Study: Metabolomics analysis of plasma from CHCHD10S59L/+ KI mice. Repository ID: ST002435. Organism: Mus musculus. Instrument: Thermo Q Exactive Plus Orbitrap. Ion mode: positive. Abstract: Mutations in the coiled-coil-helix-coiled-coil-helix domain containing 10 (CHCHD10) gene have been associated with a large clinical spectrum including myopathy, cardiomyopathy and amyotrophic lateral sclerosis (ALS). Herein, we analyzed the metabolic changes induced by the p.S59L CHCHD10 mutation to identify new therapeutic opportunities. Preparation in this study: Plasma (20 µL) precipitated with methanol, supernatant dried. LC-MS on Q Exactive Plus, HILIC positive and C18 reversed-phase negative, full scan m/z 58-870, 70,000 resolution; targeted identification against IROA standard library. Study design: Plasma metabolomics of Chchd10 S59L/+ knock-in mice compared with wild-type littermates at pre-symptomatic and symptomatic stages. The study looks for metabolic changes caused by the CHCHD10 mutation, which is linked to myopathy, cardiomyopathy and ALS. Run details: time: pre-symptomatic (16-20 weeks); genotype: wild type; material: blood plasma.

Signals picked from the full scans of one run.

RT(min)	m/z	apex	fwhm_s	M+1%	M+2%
1.33	421.187	4.2e5	3	-	-
1.33	155.143	4.1e5	1	-	-
1.34	137.133	2.1e6	3	-	-
1.34	324.218	1.9e6	5	-	-
1.34	182.986	1.8e6	4	-	-
1.34	164.020	1.1e6	2	-	-
1.34	402.250	1.0e6	7	-	-
1.34	201.106	1.0e6	2	-	-
1.34	436.380	8.9e5	2	-	-
1.34	194.154	8.8e5	3	-	-
1.34	223.053	8.8e5	2	-	-
1.34	233.075	8.6e5	2	-	-
1.34	407.338	7.0e5	1	-	-
1.34	222.149	7.0e5	2	-	-
1.34	223.097	6.0e5	5	-	-
1.34	469.401	4.4e5	1	-	-
1.34	131.090	3.9e5	3	-	-
1.34	257.223	3.8e5	1	-	-
1.34	138.128	2.1e6	2	-	-
1.34	499.376	2.0e6	2	33	-
1.34	305.187	1.7e6	3	-	-
1.34	312.218	9.8e5	4	-	-
1.34	240.079	6.8e5	2	-	-
1.34	145.076	5.6e5	2	-	-
1.34	184.986	4.8e5	2	-	-
1.34	139.123	4.0e5	3	-	-
1.34	183.150	2.2e6	2	-	-
1.34	256.191	1.3e6	5	-	-
1.34	301.119	1.3e6	5	-	-
1.34	399.327	1.1e6	3	-	-
1.34	219.102	7.2e5	4	-	-
1.34	176.107	6.1e5	2	-	-
1.34	237.113	5.7e5	4	-	-
1.34	223.133	5.6e5	2	-	-
1.34	277.192	5.3e5	1	-	-
1.34	288.254	5.3e5	2	-	-
1.34	166.123	4.9e5	2	-	-
1.34	339.229	4.8e5	2	-	-
1.34	548.326	4.7e5	1	-	-
1.34	122.105	4.2e5	2	-	-
1.34	251.201	4.2e5	3	-	-
1.34	310.202	3.8e5	1	-	-
1.34	157.123	3.4e5	2	-	-
1.35	187.133	1.8e6	3	-	-
1.35	258.171	1.7e6	2	-	-
1.35	268.074	1.4e6	2	-	-
1.35	417.338	1.1e6	3	-	-
1.35	164.144	1.0e6	2	-	-
1.35	379.179	1.0e6	2	-	-
1.35	497.295	9.2e5	2	-	-
1.35	185.118	8.4e5	5	-	-
1.35	217.159	6.3e5	3	-	-
1.35	293.096	6.3e5	2	-	-
1.35	242.139	6.2e5	2	-	-
1.35	223.989	5.5e5	4	-	-
1.35	192.139	4.8e5	2	-	-
1.35	438.359	4.7e5	1	-	-
1.35	240.160	4.3e5	2	-	-
1.35	739.032	3.6e5	2	-	-
1.35	145.101	2.5e6	3	-	-
1.35	470.385	2.2e6	2	30	-
1.35	214.144	1.5e6	3	-	-
1.35	250.142	1.4e6	2	-	-
1.35	180.139	1.3e6	2	-	-
1.35	203.128	1.2e6	2	-	-
1.35	229.144	8.9e5	2	-	-
1.35	437.374	8.5e5	2	-	-
1.35	767.553	6.8e5	2	-	-
1.35	255.123	5.5e5	2	-	-
1.35	125.060	4.6e5	2	-	-
1.35	435.359	4.3e5	2	-	-
1.35	243.207	4.1e5	1	-	-
1.35	136.076	4.0e5	1	-	-
1.35	126.092	3.6e5	2	-	-
1.36	196.134	2.6e6	3	-	-
1.36	168.139	2.2e6	3	-	-
1.36	199.133	1.6e6	2	-	-
1.36	271.202	1.3e6	2	-	-
1.36	169.134	6.4e5	2	-	-
1.36	187.145	4.8e5	2	-	-
1.36	496.422	2.2e6	2	24	-
1.36	151.097	1.3e6	2	-	-
1.36	217.192	1.3e6	2	-	-
1.36	220.131	8.6e5	1	-	-
1.36	481.365	7.4e5	2	-	-
1.37	224.186	1.3e6	3	-	-
1.37	465.370	1.0e6	2	-	-
1.37	209.118	8.5e5	6	-	-
1.37	89.060	7.9e5	2	-	-
1.37	409.344	6.4e5	2	-	-
1.37	330.247	1.4e6	2	-	-
1.37	651.467	1.1e6	3	63	-
1.37	272.059	8.0e5	1	-	-
1.37	453.370	7.9e5	2	-	-
1.37	113.060	7.7e5	5	-	-
1.37	536.326	6.9e5	2	-	-
1.37	571.084	5.4e5	3	-	-
1.38	468.390	2.5e6	2	-	-
1.38	174.055	2.0e6	2	-	-
1.38	65.039	1.7e6	2	-	-
